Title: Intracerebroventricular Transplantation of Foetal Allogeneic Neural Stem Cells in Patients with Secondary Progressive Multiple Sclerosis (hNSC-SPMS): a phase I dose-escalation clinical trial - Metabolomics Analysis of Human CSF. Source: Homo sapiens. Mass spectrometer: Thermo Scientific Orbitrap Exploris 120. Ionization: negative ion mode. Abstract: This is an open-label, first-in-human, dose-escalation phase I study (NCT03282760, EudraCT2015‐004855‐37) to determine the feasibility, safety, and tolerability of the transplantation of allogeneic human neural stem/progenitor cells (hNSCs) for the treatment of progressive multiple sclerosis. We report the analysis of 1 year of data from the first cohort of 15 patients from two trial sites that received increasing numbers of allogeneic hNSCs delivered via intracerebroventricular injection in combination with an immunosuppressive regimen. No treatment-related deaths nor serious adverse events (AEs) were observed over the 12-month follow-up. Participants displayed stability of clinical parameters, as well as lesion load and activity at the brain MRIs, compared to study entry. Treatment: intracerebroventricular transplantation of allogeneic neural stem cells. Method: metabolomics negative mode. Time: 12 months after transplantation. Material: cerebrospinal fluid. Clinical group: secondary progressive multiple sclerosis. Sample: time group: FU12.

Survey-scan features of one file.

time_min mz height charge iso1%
0.75 734.9481 2.5e5 - -
0.75 563.9339 2.5e5 - -
0.75 654.9213 2.5e5 - -
0.75 74.0248 2.4e5 - -
0.75 601.9750 2.3e5 - -
0.75 914.9008 2.2e5 - -
0.75 799.9111 2.1e5 - -
0.75 594.9609 2.0e5 - -
0.75 798.9023 2.0e5 - -
0.75 652.4382 1.9e5 - -
0.75 578.9287 1.9e5 - -
0.75 697.9933 1.8e5 - -
0.75 839.9038 1.7e5 - -
0.75 653.9245 1.6e5 - -
0.75 315.9721 1.3e5 - -
0.76 599.9622 8.1e5 - -
0.76 714.9519 7.2e5 - -
0.76 403.0001 6.1e5 - -
0.76 651.9372 5.7e5 - -
0.76 565.9689 5.6e5 - -
0.76 508.9645 5.2e5 - -
0.76 690.9030 5.1e5 - -
0.76 664.9251 4.5e5 - -
0.76 524.9677 3.9e5 - -
0.76 300.9530 3.8e5 - -
0.76 738.9133 3.5e5 1 76
0.76 531.9572 3.4e5 - -
0.76 630.9317 3.2e5 - -
0.76 509.9438 2.8e5 - -
0.76 657.9173 2.7e5 - -
0.76 774.9416 2.7e5 1 60
0.76 681.9369 2.7e5 - -
0.76 594.9896 2.3e5 - -
0.76 734.9269 2.1e5 - -
0.76 731.9045 2.0e5 - -
0.76 541.9209 2.0e5 - -
0.76 712.9630 1.9e5 - -
0.76 566.9481 1.9e5 - -
0.76 182.9887 7.2e5 - -
0.76 611.9430 6.5e5 - -
